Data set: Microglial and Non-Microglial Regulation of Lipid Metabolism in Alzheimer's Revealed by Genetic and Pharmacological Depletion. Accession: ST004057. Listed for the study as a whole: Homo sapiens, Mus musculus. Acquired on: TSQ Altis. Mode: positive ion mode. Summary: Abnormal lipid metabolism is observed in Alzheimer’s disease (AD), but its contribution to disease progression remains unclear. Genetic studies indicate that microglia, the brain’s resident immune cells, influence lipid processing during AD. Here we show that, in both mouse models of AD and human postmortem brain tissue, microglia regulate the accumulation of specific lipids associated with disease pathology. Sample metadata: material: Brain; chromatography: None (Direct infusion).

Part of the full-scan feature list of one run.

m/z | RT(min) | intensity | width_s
718.8 | 5.39 | 3.0e5 | 265
645.0 | 5.40 | 4.3e5 | 6
865.4 | 5.40 | 4.2e5 | 266
687.8 | 5.40 | 4.1e5 | 16
727.1 | 5.40 | 3.0e5 | 12
605.0 | 5.42 | 4.1e5 | 18
743.5 | 5.42 | 4.1e5 | 301
659.6 | 5.42 | 3.4e5 | 24
650.3 | 5.42 | 3.3e5 | 272
665.6 | 5.42 | 3.0e5 | 19
995.0 | 5.42 | 2.9e5 | 9
710.2 | 5.43 | 3.3e5 | 18
705.8 | 5.43 | 2.9e5 | 11
880.4 | 5.44 | 5.5e5 | 37
879.5 | 5.44 | 3.9e5 | 14
661.0 | 5.44 | 3.8e5 | 289
640.4 | 5.44 | 3.7e5 | 24
659.2 | 5.44 | 3.7e5 | 22
719.7 | 5.44 | 3.2e5 | 278
749.4 | 5.46 | 5.4e5 | 7
689.6 | 5.46 | 3.7e5 | 18
699.3 | 5.46 | 3.6e5 | 297
616.8 | 5.46 | 3.3e5 | 8
855.2 | 5.46 | 3.2e5 | 7
827.9 | 5.46 | 2.9e5 | 19
647.4 | 5.47 | 7.9e5 | 280
778.0 | 5.47 | 3.6e5 | 6
674.8 | 5.47 | 3.3e5 | 42
668.3 | 5.47 | 3.2e5 | 47
857.5 | 5.47 | 3.1e5 | 32
944.7 | 5.48 | 4.5e5 | 319
731.6 | 5.48 | 4.1e5 | 14
732.4 | 5.48 | 3.5e5 | 34
833.0 | 5.48 | 3.0e5 | 18
624.3 | 5.50 | 3.7e5 | 285
836.6 | 5.50 | 3.6e5 | 289
707.3 | 5.50 | 3.5e5 | 18
660.5 | 5.50 | 3.4e5 | 50
880.2 | 5.50 | 3.2e5 | 7
686.4 | 5.50 | 3.0e5 | 21
996.5 | 5.50 | 3.0e5 | 290
635.1 | 5.51 | 5.6e5 | 35
750.3 | 5.51 | 4.1e5 | 25
821.7 | 5.51 | 3.9e5 | 13
632.0 | 5.51 | 3.3e5 | 26
618.5 | 5.51 | 3.1e5 | 14
677.5 | 5.51 | 2.9e5 | 8
663.7 | 5.52 | 7.1e5 | 6
902.6 | 5.52 | 3.3e5 | 310
951.6 | 5.54 | 4.9e5 | 19
604.0 | 5.54 | 3.2e5 | 14
951.2 | 5.54 | 2.9e5 | 12
752.5 | 5.55 | 7.9e5 | 37
785.7 | 5.55 | 4.4e5 | 10
844.5 | 5.55 | 3.9e5 | 277
921.2 | 5.55 | 3.8e5 | 12
922.7 | 5.55 | 3.2e5 | 7
748.4 | 5.56 | 4.5e5 | 38
820.5 | 5.56 | 4.5e5 | 36
830.2 | 5.56 | 3.9e5 | 21
627.3 | 5.56 | 3.5e5 | 21
913.7 | 5.56 | 3.2e5 | 288
910.6 | 5.56 | 3.1e5 | 20
604.4 | 5.56 | 3.0e5 | 19
673.0 | 5.58 | 3.2e5 | 6
959.6 | 5.58 | 3.1e5 | 8
744.6 | 5.58 | 3.1e5 | 9
958.3 | 5.58 | 2.9e5 | 8
807.5 | 5.59 | 4.7e5 | 327
623.2 | 5.59 | 4.3e5 | 294
851.8 | 5.59 | 3.9e5 | 5
957.7 | 5.59 | 3.8e5 | 10
746.0 | 5.59 | 3.6e5 | 11
620.8 | 5.59 | 2.9e5 | 10
827.5 | 5.60 | 5.6e5 | 6
867.9 | 5.62 | 3.4e5 | 14
689.0 | 5.62 | 3.3e5 | 278
962.7 | 5.62 | 3.2e5 | 47
704.0 | 5.62 | 3.0e5 | 10
646.2 | 5.62 | 2.9e5 | 23
937.7 | 5.63 | 3.2e5 | 17
973.6 | 5.63 | 2.9e5 | 16
860.8 | 5.63 | 2.9e5 | 5
903.2 | 5.63 | 2.9e5 | 11
811.5 | 5.64 | 5.9e5 | 354
632.4 | 5.64 | 5.8e5 | 18
729.4 | 5.64 | 5.5e5 | 17
748.7 | 5.64 | 3.8e5 | 10
731.1 | 5.64 | 3.5e5 | 9
634.4 | 5.64 | 3.4e5 | 20
717.8 | 5.64 | 3.1e5 | 21
961.5 | 5.64 | 3.0e5 | 53
780.0 | 5.66 | 2.9e5 | 6
647.1 | 5.67 | 5.5e5 | 8
892.6 | 5.67 | 5.0e5 | 14
761.5 | 5.67 | 4.7e5 | 287
802.8 | 5.67 | 4.2e5 | 5
674.3 | 5.67 | 4.0e5 | 46
728.1 | 5.67 | 3.1e5 | 13
730.5 | 5.68 | 4.2e5 | 46
